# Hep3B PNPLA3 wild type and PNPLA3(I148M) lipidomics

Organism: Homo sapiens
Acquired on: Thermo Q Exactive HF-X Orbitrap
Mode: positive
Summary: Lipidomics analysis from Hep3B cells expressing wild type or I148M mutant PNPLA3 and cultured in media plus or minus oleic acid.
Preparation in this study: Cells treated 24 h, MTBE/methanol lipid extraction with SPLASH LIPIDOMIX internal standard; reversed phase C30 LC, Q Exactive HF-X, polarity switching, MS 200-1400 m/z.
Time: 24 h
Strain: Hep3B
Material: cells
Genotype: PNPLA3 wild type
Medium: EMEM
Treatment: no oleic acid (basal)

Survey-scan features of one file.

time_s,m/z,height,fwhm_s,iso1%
917,341.3049,1.1e7,6,22
917,645.5454,8.5e6,5,44
928,773.6532,1.1e7,21,47
928,780.5898,8.1e6,8,51
934,906.2589,1.4e7,8,91
940,799.6684,1.5e7,17,55
940,646.6128,2.4e7,5,49
940,668.5941,2.0e7,6,45
940,628.6022,1.9e7,5,46
942,810.6812,1.3e7,5,52
948,813.6842,2.0e8,15,54
948,835.6658,1.7e7,11,54
950,774.6009,9.5e6,8,49
952,602.5868,1.8e7,5,41
952,642.5792,1.3e7,6,49
953,620.5974,1.9e7,6,47
954,784.6659,1.9e7,5,51
963,787.6685,9.6e7,21,50
963,809.6504,6.6e6,18,49
968,816.6474,1.4e7,26,52
968,790.6311,1.1e7,19,48
968,656.5947,8.0e6,5,56
968,634.6128,6.5e6,5,44
971,824.6154,2.1e7,6,54
980,980.2777,7.1e6,6,97
981,813.6841,1.1e8,18,52
981,835.6658,7.7e6,12,52
988,1136.8027,2.0e7,6,73
989,666.6026,8.1e6,6,-
992,614.5716,1.5e7,5,44
992,619.5270,1.4e7,5,41
992,341.3048,8.9e6,4,22
992,798.6815,8.1e6,5,51
992,634.6131,8.1e6,5,42
992,1216.0650,7.6e6,5,83
993,640.5872,1.2e7,5,44
994,645.5425,9.2e6,13,44
1002,648.6287,5.0e7,6,48
1002,630.6181,4.4e7,6,46
1002,670.6105,3.3e7,6,47
1002,692.6660,8.1e6,6,45
1006,967.8798,1.5e7,7,69
1009,801.6843,3.4e7,18,52
1011,606.6178,8.9e6,6,41
1012,622.6130,2.4e7,5,44
1012,604.6025,2.1e7,5,46
1012,644.5951,1.7e7,6,46
1024,812.6970,5.0e7,5,49
1024,794.6863,1.3e7,5,55
1024,834.6787,1.3e7,5,56
1027,648.6287,5.6e7,5,48
1027,630.6182,4.4e7,5,46
1027,670.6105,3.1e7,6,49
1027,692.6660,8.6e6,6,46
1027,841.7154,7.3e6,17,51
1038,852.6462,1.5e7,6,59
1039,817.7058,2.3e7,16,-
1040,967.8793,2.9e7,7,72
1040,837.6811,1.0e7,13,51
1041,815.6995,1.5e8,16,52
1046,658.6109,9.5e6,8,47
1046,618.6178,9.3e6,8,47
1047,636.6284,1.1e7,8,49
1049,1266.1304,1.1e7,5,93
1049,1283.1570,6.7e6,6,91
1073,650.6441,1.1e8,4,47
1073,632.6337,9.2e7,4,46
1073,672.6260,4.2e7,6,50
1073,694.6815,9.8e6,6,47
1091,812.6547,1.0e7,6,52
1099,1414.9740,1.6e7,9,83
1101,738.6602,7.4e6,9,54
1105,1440.9895,2.1e7,10,82
1111,882.7329,4.7e7,4,66
1111,1467.0052,1.5e7,8,91
1115,636.6650,1.2e7,5,46
1115,764.6757,8.9e6,12,58
1120,678.6754,7.3e6,7,50
1123,1416.9896,2.7e7,10,85
1124,866.7229,1.4e7,7,73
1124,790.6914,1.2e7,8,56
1125,840.7070,2.0e7,5,58
1128,1443.0051,4.2e7,10,87
1133,942.7541,8.8e6,4,67
1134,1469.0209,3.0e7,9,91
1139,816.7067,2.2e7,6,58
1139,842.7224,1.4e7,9,77
1140,790.6913,8.4e6,6,56
1143,797.6620,1.6e7,18,50
1144,792.7069,1.2e8,17,58
1144,771.6463,1.8e7,8,56
1144,521.4559,9.8e6,6,37
1145,766.6912,1.6e8,7,55
1145,740.6755,6.9e7,5,51
1145,495.4403,8.6e6,5,37
1145,745.6285,6.6e6,5,42
1147,968.7691,9.5e6,5,69
1147,918.7536,8.6e6,5,65
1149,1419.0048,1.3e7,13,87
1150,1445.0205,4.0e7,10,90
1152,868.7381,4.6e7,6,64
1152,842.7225,4.1e7,5,61
1156,1471.0364,4.0e7,10,87
1157,880.7172,1.2e8,5,65
1157,863.6908,4.1e7,5,68
1157,907.7276,1.8e7,5,63
1157,885.6725,1.0e7,5,70
1159,944.7696,2.0e7,5,71
1161,970.7852,9.5e6,8,78
1163,844.7382,6.2e7,10,62
1163,806.7226,4.6e7,9,60
1163,920.7694,4.0e7,13,73
1163,823.6779,8.2e6,12,50
1164,894.7538,1.2e8,7,69
1164,818.7226,7.4e7,11,59
1164,780.7069,5.8e7,6,53
1165,868.7382,1.2e8,5,59
1165,754.6913,1.7e7,6,49
1165,873.6933,1.1e7,5,58
1165,899.7091,1.0e7,7,64
1169,946.7849,1.3e7,12,81
1170,882.7541,8.2e6,12,66
1172,832.7382,1.8e7,18,65
1176,844.7382,9.4e7,4,59
1176,1447.0357,1.3e7,10,81
1176,875.7088,1.2e7,7,57
1176,849.6936,9.1e6,5,63
1176,1473.0508,9.0e6,8,84
1177,870.7538,1.3e8,6,62
1177,896.7693,7.3e7,7,65
1179,825.6936,2.0e7,17,59
1179,841.6673,7.8e6,5,53
1180,575.5028,2.1e7,5,42
1180,876.7636,7.8e6,14,57
1180,820.7381,7.4e8,11,59
1180,1623.4432,1.9e7,9,128
1180,850.7470,1.0e7,8,58
1181,1597.4276,3.5e7,6,112
1181,908.7693,1.0e7,5,58
1182,794.7226,1.1e9,6,54
1182,549.4872,5.7e7,7,38
1182,523.4719,4.9e7,4,35
1182,521.4560,3.9e7,6,40
1182,1571.4122,3.8e7,5,114
1182,799.6777,2.1e7,9,63
1182,577.5184,1.7e7,5,39
1182,547.4714,1.3e7,12,43
1183,768.7069,4.4e8,5,51
1183,495.4402,4.1e7,6,36
1183,1545.3957,2.5e7,5,99
1183,1519.3800,8.4e6,4,98
1183,882.7536,7.3e6,5,69
1184,551.5031,1.3e7,5,38
1184,773.6621,1.2e7,5,41
1187,922.7848,4.4e7,7,68
1188,846.7538,3.4e8,16,60
1188,896.7692,1.5e8,5,63
1188,901.7245,6.9e6,5,62
1189,851.7093,1.5e7,12,60
1189,870.7538,1.8e8,4,61
1189,875.7093,9.2e6,4,56
1190,998.8164,9.5e6,5,77
1193,782.7226,2.7e7,4,49
1193,884.7693,2.3e7,6,57
1194,877.7245,1.0e7,9,61
1194,858.7541,1.0e7,5,74
1195,910.7848,1.4e7,10,76
1196,872.7693,1.8e8,11,64
1196,1423.0358,9.3e6,12,88
1197,948.8006,5.8e7,5,71
1197,839.7094,1.3e7,12,50
1197,834.7539,2.6e8,8,59
1197,927.7406,7.3e6,7,69
1198,922.7851,2.7e8,5,67
1198,563.5030,8.9e6,6,43
1199,808.7383,3.0e8,5,55
1199,813.6933,1.2e7,8,54
1199,535.4717,9.3e6,6,38
1199,523.4717,6.7e6,5,35
1200,896.7695,3.9e8,5,65
1200,782.7226,1.0e8,4,57
1200,901.7248,1.4e7,4,66
1200,551.5031,9.2e6,7,46
1202,886.7847,2.9e7,11,72
1202,974.8162,1.6e7,5,72
1202,1000.8318,7.4e6,6,68
1204,860.7694,1.1e8,12,62
1204,820.7380,6.1e7,5,56
1204,865.7250,7.5e6,6,52
1205,950.8157,5.0e7,9,74
1206,929.7555,1.2e7,7,74
1208,903.7404,2.0e7,5,64
1208,912.8000,8.2e6,6,61
1208,919.7140,6.7e6,5,59
1209,898.7849,4.4e8,5,65
1209,924.8004,2.2e8,7,70
1209,976.8311,1.3e7,4,79
1211,872.7693,2.5e8,4,60
1211,879.7395,9.1e6,5,53
1211,1729.5225,8.5e6,4,133
1212,874.7841,5.6e8,5,61
1212,1705.5202,3.0e7,4,102
1212,1686.5570,1.1e7,3,120
1212,1703.5063,7.7e6,3,110
1212,856.8089,7.4e6,3,-
1212,829.7975,5.2e8,4,56
1212,1660.5364,4.2e7,3,112
1212,828.7910,3.8e7,3,-
1212,570.5464,3.0e7,5,49
1212,603.5339,2.1e7,5,44
1212,853.7252,1.7e7,7,68
1212,1641.5641,1.0e7,3,91
1213,848.7693,1.6e9,6,61
1213,1679.5057,6.7e7,5,115
1213,1634.5228,2.6e7,4,121
1214,1653.4899,1.3e8,5,118
1214,577.5184,7.6e7,6,43
1215,822.7538,1.7e9,7,57
1215,549.4871,1.1e8,8,38
1215,827.7092,1.7e7,11,53
1216,1627.4743,1.3e8,5,113
1216,523.4715,8.8e7,7,38
1217,796.7381,9.0e8,5,55
1217,1601.4588,9.8e7,4,121
1217,551.5030,6.7e7,7,43
1217,1575.4430,4.1e7,4,102
1218,801.6937,9.4e6,6,59
1219,950.8154,1.9e7,6,67
1219,874.7850,6.8e8,6,63
1219,601.5184,1.3e7,5,57
1219,1731.5361,1.0e7,8,98
1220,924.8004,6.5e7,5,59
1220,575.5028,4.4e7,6,43
1222,853.7249,2.4e7,7,59
1222,938.8156,1.8e7,6,62
1222,904.7937,9.5e6,7,59
1223,898.7849,5.5e7,5,63
1224,912.8003,1.8e7,7,59
1225,900.8004,2.7e8,5,66
1225,810.7537,7.3e7,5,57
1225,905.7555,9.9e6,5,65
1226,879.7404,1.1e7,11,67
1227,888.8004,2.1e8,5,65
1227,886.7845,1.2e7,5,67
1227,893.7561,6.9e6,4,66
1228,867.7402,2.0e7,6,58
1228,589.5185,1.6e7,5,36
1228,883.7142,7.7e6,5,45
1228,1719.5388,7.4e6,5,115
1228,862.7852,7.4e8,6,61
1228,1707.5366,2.0e7,3,110
1228,918.8101,9.0e6,5,64
1229,1681.5219,2.9e7,4,110
1230,836.7698,1.0e9,5,58
1230,563.5028,5.1e7,5,42
1230,950.8163,3.2e7,5,64
1230,1655.5062,3.0e7,4,130
1231,841.7249,2.4e7,7,55
1231,892.7944,1.0e7,6,65
1231,857.6986,7.0e6,5,61
1232,537.4873,2.3e7,6,44
1232,1629.4909,1.5e7,4,128
1233,810.7540,3.4e8,5,55
1233,924.8007,8.0e7,5,65
1233,815.7089,1.2e7,5,60
1234,1002.8482,7.1e6,5,78
1235,978.8476,8.0e7,5,84
1235,952.8321,4.4e8,5,66
1235,957.7872,2.0e7,5,63
1237,926.8164,4.2e8,5,66
1237,931.7720,1.7e7,5,61
1238,714.6176,3.8e7,4,53
1239,369.3512,4.4e7,4,30
1239,914.8165,2.1e7,12,73
1239,907.7710,1.6e7,4,60
1239,1412.2051,1.2e7,3,53
1240,902.8161,7.7e8,4,65
1240,958.8419,6.8e6,4,63
1241,1761.5834,5.0e7,4,138
1241,881.7557,2.4e7,4,59
1241,932.8240,9.0e6,4,83
1242,876.8006,2.5e9,5,63
1242,1735.5683,1.4e8,4,124
1242,603.5339,7.1e7,5,46
1242,900.8007,5.9e7,5,64
1242,1741.5237,8.6e6,4,68
1243,884.4461,8.5e6,4,-
1243,869.2540,7.9e6,4,-
1243,1709.5529,1.9e8,4,112
1244,577.5184,2.0e8,6,41
1245,850.7850,2.5e9,5,59
1245,1683.5371,2.6e8,5,118
1245,855.7405,1.8e7,7,48
1245,858.0910,9.5e6,5,-
1245,843.5716,9.3e6,6,-
1247,1657.5212,2.1e8,5,115
1248,824.7695,1.8e9,6,57
1248,551.5027,2.1e8,7,41
1248,1631.5058,1.7e8,4,116
1248,549.4871,9.1e6,6,40
1249,1636.4549,9.7e6,3,105
1250,579.5342,1.7e7,5,40
1250,523.4716,1.1e7,5,35
1250,880.7943,1.0e7,5,52
1251,902.8161,2.2e8,6,63
1251,829.7247,2.3e7,7,48
1251,952.8321,1.0e7,5,70
1252,881.7559,1.3e7,5,64
1252,940.8310,1.1e7,6,72
1252,926.8163,8.5e6,5,67
1254,838.7849,1.4e8,5,60
1255,928.8316,1.0e8,7,68
1255,916.8318,1.0e8,5,67
1255,954.8474,7.6e7,5,66
1255,369.3511,1.7e7,5,32
1255,690.6178,7.8e6,4,55
1256,617.5494,7.4e6,5,33
1257,890.8163,5.7e8,5,64
1257,895.7718,1.9e7,5,76
1257,946.8406,6.8e6,5,75
1257,1763.5992,6.6e6,5,131
1258,591.5340,2.8e7,6,36
1258,702.6215,2.0e7,58,-
1258,1737.5847,1.5e7,5,117
1259,864.8007,9.3e8,5,61
1259,920.8256,1.1e7,5,75
1260,869.7559,2.9e7,5,57
1260,1711.5683,2.2e7,4,123
1260,885.7303,8.2e6,5,77
1260,1006.8786,1.2e7,9,66
1261,565.5183,2.8e7,6,37
1261,1685.5521,1.5e7,4,113
1262,838.7850,4.9e8,5,57
1262,843.7403,2.3e7,5,60
1262,894.8106,9.7e6,5,59
1262,952.8319,8.5e6,5,72
1262,1659.5367,8.2e6,4,130
1262,859.7143,6.6e6,5,56
1263,980.8631,7.2e7,7,71
1264,942.8476,8.8e6,9,76
1265,369.3512,8.8e6,5,-
1266,954.8477,1.2e8,5,70
1267,935.8028,1.6e7,5,68
1268,930.8476,3.3e8,5,70
1268,909.7876,3.3e7,5,63
1268,631.5651,1.9e7,5,47
1268,960.8567,1.4e7,5,78
1268,1817.6462,1.2e7,4,130
1268,925.7620,9.1e6,4,55
1269,904.8320,1.4e9,6,64
1269,1791.6315,4.5e7,4,138
1270,928.8314,1.9e7,4,74
1270,603.5341,1.3e7,5,46
1271,1765.6155,6.6e7,4,125
1271,605.5496,6.4e7,7,44
1273,878.8163,2.2e9,5,62
1273,1739.5996,1.3e8,4,135
1273,883.7716,2.5e7,7,78
1273,934.8420,1.1e7,7,62
1274,577.5184,5.7e7,5,36
1275,1713.5843,9.8e7,4,124
1275,1719.5420,7.1e6,4,77
1275,579.5340,1.2e8,6,38
1275,1687.5684,1.0e8,4,113
1276,852.8008,1.8e9,5,60
1276,551.5027,5.9e7,6,43
1276,908.8248,1.3e7,6,52
1276,1693.5235,8.7e6,4,59
1277,857.7558,3.1e7,6,61
1277,873.7302,7.3e6,6,71
1277,1501.3853,7.3e6,4,102
1279,369.3512,1.7e8,5,30
1279,1211.1397,2.1e7,5,88
1279,666.6188,1.6e7,5,65
1279,1263.1704,1.2e7,5,85
1279,1807.6930,9.7e6,4,131
1280,692.6333,1.2e7,5,50
1281,944.8633,2.3e7,6,68
1281,982.8787,1.7e7,7,-
1283,918.8479,1.5e8,6,67
1283,956.8634,2.7e7,9,71
1283,923.8030,8.3e6,5,66
1284,718.6482,1.1e7,5,58
1285,892.8323,2.8e8,6,64
1285,948.8572,7.1e6,6,58
1286,897.7873,2.1e7,4,54
1287,1008.8945,8.8e6,11,72
1289,866.8169,1.9e8,5,61
1289,871.7720,1.3e7,4,54
1292,369.3513,1.3e8,5,30
1292,983.8768,1.8e7,29,-
1292,686.6268,8.6e6,59,-
1292,749.6202,8.4e6,5,53
1292,1381.2497,7.9e6,5,115
1292,744.6650,1.6e8,5,59
1292,1471.2963,3.0e7,4,111
1293,958.8791,9.7e7,6,73
1295,932.8636,4.2e8,5,67
1295,937.8189,1.9e7,5,66
1295,988.8885,7.3e6,5,58
